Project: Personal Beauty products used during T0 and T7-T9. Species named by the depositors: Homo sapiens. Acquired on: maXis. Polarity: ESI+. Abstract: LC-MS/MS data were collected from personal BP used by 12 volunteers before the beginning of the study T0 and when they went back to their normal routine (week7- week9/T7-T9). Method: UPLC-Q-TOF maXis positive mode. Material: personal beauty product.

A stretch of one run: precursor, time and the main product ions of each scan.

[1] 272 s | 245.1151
143.9986 262
159.9500 345
170.0094 285
178.2301 357
211.1744 274
221.2439 161
241.0360 220
245.1120 999

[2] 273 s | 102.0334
79.0180 282
82.0240 123
84.9576 105
88.0223 999
88.1236 48
91.0286 121
97.0282 284
99.0485 140
100.0312 155

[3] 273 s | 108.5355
87.0000 75
89.5025 133
96.0069 204
98.5115 999

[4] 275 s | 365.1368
98.9812 456
116.9922 447
124.9368 394
138.9669 517
185.0837 438
265.0504 386
288.1158 386
297.0999 500
340.8409 596
365.1354 999

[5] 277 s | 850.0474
337.7466 473
357.9478 421
431.9759 535
471.2477 421
485.8814 719
488.7295 438
505.1168 587
535.1414 526
675.6425 570
807.9943 999

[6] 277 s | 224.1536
125.0679 278
135.0761 282
139.1099 328
159.0812 333
165.1303 282
169.0945 308
173.0818 318
174.0928 399
200.9728 308
224.1537 999

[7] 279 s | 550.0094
151.9836 471
233.1085 479
250.9097 422
279.9810 455
451.4997 463
488.4966 528
510.0121 463
529.0241 495
531.5053 999
541.4973 479

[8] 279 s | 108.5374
95.0321 999
96.0094 561
98.0164 712

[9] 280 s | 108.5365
86.0053 239
87.0014 999
96.0095 318
97.0271 353
98.0106 288
98.8745 89
98.8962 89

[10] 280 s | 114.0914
97.0623 40
114.0912 999

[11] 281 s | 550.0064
133.9718 558
289.3016 621
350.7965 630
352.0636 612
383.4005 585
470.9848 792
526.9930 999
527.4897 522
531.5193 693
540.5026 567

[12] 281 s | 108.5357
87.0038 359
96.0094 290
97.5152 137
97.5603 125
98.5122 999
100.2014 97
100.2312 149
101.8137 97
105.5218 214

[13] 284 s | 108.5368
97.5113 480
98.5102 999

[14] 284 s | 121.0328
79.0208 999
84.9604 717
88.0211 870
97.0290 764
102.0306 705
106.1436 353
111.0406 529

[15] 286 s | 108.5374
87.0020 666
97.0310 311
97.5172 437
98.0145 377
98.5128 999

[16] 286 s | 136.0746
95.0837 999
116.9945 611
129.0409 652

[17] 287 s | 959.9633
418.9409 279
444.2007 223
445.5257 316
453.1784 292
575.0264 285
600.2968 279
618.0188 242
857.2982 242
908.1891 230
959.9572 999

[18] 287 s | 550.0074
224.9408 400
312.1224 525
445.0265 451
453.2630 451
480.9774 474
526.9897 999
527.4969 459
531.5147 836
540.5066 407
545.9459 437

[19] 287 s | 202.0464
115.9795 681
143.9391 939
159.1290 424
159.9702 711
162.0057 636
179.1071 968
183.0986 999
185.0432 848
191.1009 954
202.0453 636

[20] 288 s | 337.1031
78.0599 199
196.0600 199
213.0360 218
229.0800 150
238.0300 172
240.2280 137
270.8655 153
277.0150 153
278.1312 185
337.1051 999

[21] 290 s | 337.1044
125.0256 135
235.0245 204
236.0069 106
291.7512 22
298.0874 113
308.8749 179
310.9432 175
319.2819 171
337.1055 999

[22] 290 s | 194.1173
84.0858 880
131.0038 714
135.9601 214
138.1244 523
159.0060 999
169.9575 738
171.0634 143
177.1118 535

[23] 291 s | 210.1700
80.9527 342
91.0533 342
100.0992 999
149.0519 383
158.0249 315
178.9926 356
185.1269 424
187.1040 417
192.9686 397
195.1258 308

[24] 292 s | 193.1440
82.0628 483
83.0727 999
84.0825 567
96.0776 517
136.0784 423
138.1310 618
139.9788 491
164.9720 491
169.9964 415
173.0975 440

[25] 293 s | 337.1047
183.0662 144
246.9608 110
279.6883 124
280.0641 151
285.0767 175
290.0153 141
296.2233 172
317.2781 130
331.2276 117
337.1039 999

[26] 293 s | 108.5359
87.0019 79
97.1386 151
97.5143 674
97.6251 95
97.7135 278
98.5117 999
98.6907 190
98.9753 190
99.5120 373

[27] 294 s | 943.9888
399.2520 179
471.9128 163
546.8632 150
555.7318 153
708.2880 166
760.8558 150
781.1635 140
855.2740 202
860.1646 153
943.9867 999

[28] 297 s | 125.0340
124.0373 452
124.0800 547
125.0344 603
125.0800 999

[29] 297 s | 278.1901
80.9492 551
140.9968 401
175.8258 621
181.8204 409
213.9890 511
233.0631 417
233.1292 999
233.1541 448
256.0467 385
278.1870 834

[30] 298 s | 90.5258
79.0183 588
82.0781 588
88.0229 921
88.5291 999

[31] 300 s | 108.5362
86.0053 353
87.0056 999
96.0097 341
99.0129 317
102.0285 82
105.1321 129

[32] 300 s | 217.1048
80.9473 272
84.9613 283
135.9254 230
193.0018 246
195.0453 299
199.0246 267
204.1133 331
217.1054 999

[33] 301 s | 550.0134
133.9639 315
237.9686 283
362.0780 358
470.9844 305
510.0021 320
519.0065 406
526.4894 443
526.9918 999
527.4933 283
531.5510 283

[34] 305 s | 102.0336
79.0157 305
84.9577 41
88.0237 999
91.0268 131
91.0686 135
97.0298 447
100.0303 133

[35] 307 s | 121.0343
79.0183 486
84.9595 779
88.0202 641
98.1228 312
99.8733 174
100.0124 477
102.0325 999
104.0180 669
107.0754 568
114.1138 229

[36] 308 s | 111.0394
77.9976 329
80.0075 282
87.0048 594
88.0236 535
96.0122 353
97.0268 306
98.9298 118
99.0120 999
99.9368 112
109.0967 217

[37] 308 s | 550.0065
115.9688 299
125.0390 454
141.0109 362
250.9149 368
310.8908 390
350.9639 299
480.3191 362
519.0081 385
526.9868 999
533.0051 321

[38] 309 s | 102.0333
79.0190 224
84.9576 171
88.0228 999
91.0287 195
97.0266 195
100.0326 47
102.0325 168

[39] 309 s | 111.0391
87.0061 774
88.0229 619
91.0249 732
96.0137 788
97.0299 999
99.0109 971
109.0137 661

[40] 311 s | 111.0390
77.9950 478
87.0007 999
88.0235 382
91.0250 514
92.9488 323
97.0257 838
97.0408 118
99.0128 463
99.9549 73
109.0366 661

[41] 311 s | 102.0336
79.0185 748
84.9632 226
87.8664 81
87.9801 210
88.0216 999
89.0293 247
97.0212 283
99.8555 158

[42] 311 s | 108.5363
87.0047 367
97.5173 357
98.5121 999
106.1252 209

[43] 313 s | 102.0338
76.0566 357
79.0159 536
84.9559 349
88.0220 999
91.0269 601
97.0301 723
97.0466 512

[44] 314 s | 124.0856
82.0250 477
88.0230 442
88.9524 350
90.0036 276
90.0187 459
91.0248 344
102.0185 362
109.0428 109
113.0418 477
124.0859 999

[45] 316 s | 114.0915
110.5112 126
114.0914 999

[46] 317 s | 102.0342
79.0192 999
80.0146 143
84.9595 357
88.0230 428
97.0290 410

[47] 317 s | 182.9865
97.9683 277
107.9474 189
109.0947 231
131.9705 197
141.9603 340
156.1384 999
159.9686 382
159.9878 235
166.9800 239
172.9904 222

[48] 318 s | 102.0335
79.0183 518
82.0205 151
88.0229 999
88.0416 230
91.0276 201
91.0609 50
97.0302 333

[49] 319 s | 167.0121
84.9595 389
106.0391 160
125.9905 999
128.0199 420
131.9294 450
139.0396 366
151.0122 366
151.1002 519

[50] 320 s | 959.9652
140.0706 546
451.4788 470
506.7179 640
534.8566 640
592.7322 487
664.5480 521
803.2367 580
928.8970 580
957.5615 504
959.9641 999

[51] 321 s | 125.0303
92.5199 999
101.5332 917
103.6858 506
125.0324 602

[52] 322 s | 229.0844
99.9885 255
105.0343 46
144.0059 336
151.0373 443
187.0144 56
192.1080 163
199.0611 163
211.0243 194
229.0829 999

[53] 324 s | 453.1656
233.0418 156
256.9605 247
261.9236 169
293.0772 226
328.0264 148
332.7274 144
337.6664 238
356.3888 251
420.3378 193
453.1677 999

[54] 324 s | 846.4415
266.7881 527
287.9236 500
298.0122 590
319.9254 427
416.2110 463
437.1910 999
642.6538 545
750.9301 463
807.9888 500
808.0442 736

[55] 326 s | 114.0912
76.3951 166
114.0922 999

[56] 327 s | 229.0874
101.0630 243
111.0429 274
129.0554 999
147.0629 299
151.0356 254
154.9464 325
171.1018 426
186.9547 563
189.1098 299
211.9785 325

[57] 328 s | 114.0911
113.9630 160
114.0906 999

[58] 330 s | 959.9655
258.9563 300
339.2430 326
369.9895 305
442.4765 243
516.6835 248
631.1903 254
646.7177 233
770.5711 310
861.7343 321
959.9597 999

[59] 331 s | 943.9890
114.1054 385
294.2085 410
471.1966 401
603.1696 393
782.2535 426
795.5650 377
802.5952 377
844.0386 442
912.8389 450
943.9915 999

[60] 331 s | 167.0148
84.9592 999
95.9102 421
117.0332 528
125.9844 446
132.8880 352
139.0397 264
147.9886 283
151.0954 207
151.1321 364
162.0059 352

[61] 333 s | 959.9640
80.9492 378
233.0784 364
341.0541 405
593.7832 338
628.8698 371
660.8124 344
696.0302 344
886.1403 412
887.9521 358
959.9739 999

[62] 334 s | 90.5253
79.0166 326
80.5597 93
88.0245 999
88.5272 186

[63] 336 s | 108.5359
87.0056 764
87.0835 101
88.0229 462
95.0108 386
98.0105 999

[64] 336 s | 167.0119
84.9582 999
121.0828 745
123.8990 656
125.0724 671
125.9856 790
127.0231 373
139.0419 865
151.1832 253
151.9566 179
162.0107 910

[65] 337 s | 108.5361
78.0002 241
87.0001 222
97.5133 312
98.5126 999
99.0110 440

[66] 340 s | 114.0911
101.9120 117
114.0903 999

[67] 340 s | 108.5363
87.0044 613
90.9490 292
97.5142 430
98.0164 467
98.5107 999
99.6846 262

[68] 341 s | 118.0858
79.1120 87
79.9612 127
95.5211 104
107.5160 174
114.6303 164
118.0878 999

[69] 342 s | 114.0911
94.0443 269
114.0906 999

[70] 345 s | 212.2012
99.0426 548
99.1218 345
111.1182 354
126.0259 699
131.9272 504
132.0414 504
149.0569 433
149.8955 336
155.9750 318
212.2043 999

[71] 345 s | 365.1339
98.9849 708
116.9988 489
134.8292 383
173.1553 333
213.0043 305
253.9390 411
307.1588 305
341.2450 262
356.1488 262
365.1360 999

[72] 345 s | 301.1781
183.1767 361
243.0032 389
245.9250 270
271.7631 666
273.9633 257
277.0849 347
284.1313 333
284.1715 333
299.2663 270
301.1768 999

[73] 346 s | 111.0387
87.0013 356
88.0267 407
90.5260 999
93.4631 276
98.5092 627
99.5126 316
99.5320 301
100.5320 326
108.5161 592
108.5348 266

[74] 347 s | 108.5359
87.0113 770
87.8795 149
96.0135 567
98.0186 999

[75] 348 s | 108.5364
89.0650 539
97.0291 935
98.0205 999

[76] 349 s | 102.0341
79.0157 327
84.9569 155
88.0226 999
91.0236 231
97.0259 239
100.0324 252

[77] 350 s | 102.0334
78.1109 141
79.0175 999
84.9595 153
88.0231 407
91.0280 144
97.0291 573
100.0344 225

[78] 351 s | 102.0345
79.0007 410
79.0225 500
79.0803 96
80.1125 110
84.9577 397
88.0231 951
97.0286 999
100.0330 465

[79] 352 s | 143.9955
84.9614 999
120.0287 581
121.9749 409
143.9965 445

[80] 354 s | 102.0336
79.0179 790
84.9669 266
88.0234 999
90.9491 81
90.9927 282
91.0306 258
97.0286 447
98.0224 439
99.9012 77
100.0363 362

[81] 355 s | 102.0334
79.0166 780
81.9521 244
88.0221 999
91.9834 257
96.9879 240
97.0271 313
98.0263 274
100.0343 219

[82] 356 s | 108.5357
78.0020 562
86.0035 896
87.0037 930
98.0204 999
105.0099 827

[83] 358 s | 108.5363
87.0024 999
91.0382 291
98.8686 139
106.0350 971

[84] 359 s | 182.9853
84.9595 509
85.1007 490
97.9653 490
109.1030 601
113.9610 444
125.0302 416
133.9442 407
141.9589 444
143.9606 407
159.9669 999

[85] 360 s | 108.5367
87.0036 983
88.0136 353
98.0480 507
100.9171 599
107.0179 999

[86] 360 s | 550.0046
115.9603 375
177.0220 388
244.9438 563
368.9117 388
447.1470 345
518.9993 345
524.9173 424
526.9832 999
527.4984 381
528.4897 406

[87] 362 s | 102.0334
79.0164 646
83.9930 127
88.0222 999
97.0280 660
98.0303 254

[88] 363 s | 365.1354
98.9846 999
137.0706 335
157.1242 314
161.8743 299
168.0376 321
233.1816 569
300.9435 314
315.0128 365
343.1426 365
365.1377 707

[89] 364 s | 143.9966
84.9568 999
99.9726 175
102.0333 553
103.9369 58
109.0365 640
121.9704 446
122.0165 369
131.9636 369
143.9987 242

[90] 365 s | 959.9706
107.9660 352
140.0683 403
458.8501 359
609.7490 346
647.7793 352
801.4236 346
801.6600 352
846.9631 359
940.9692 352
959.9592 999

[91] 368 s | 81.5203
79.0166 999

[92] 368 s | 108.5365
87.0020 201
89.5083 262
96.0095 191
97.5158 223
98.5123 999
98.8133 108
108.5390 195

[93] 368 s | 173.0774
89.9414 340
114.9713 472
130.9631 340
131.1178 381
133.9317 389
150.0120 368
153.9581 278
161.0054 312
163.0500 527
173.0768 999

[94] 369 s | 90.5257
79.0043 173
79.0219 420
79.0820 104
79.1050 59
88.0211 999

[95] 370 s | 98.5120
97.0250 471
98.0145 999
98.0971 496
98.9832 400
99.0030 512

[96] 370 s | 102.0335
79.0170 811
79.0325 315
88.0222 999
91.0289 263
97.0287 403
100.0323 272

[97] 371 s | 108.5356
87.0038 375
98.0184 999

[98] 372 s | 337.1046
178.8943 196
194.9371 131
215.0575 65
217.1588 61
264.1063 23
279.0339 154
295.1842 204
329.2012 96
335.1832 135
337.1034 999

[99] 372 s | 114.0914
113.9418 142
113.9618 230
114.0911 999

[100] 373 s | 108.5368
96.0103 421
97.5153 243
98.5105 999
98.9378 142
101.2449 142
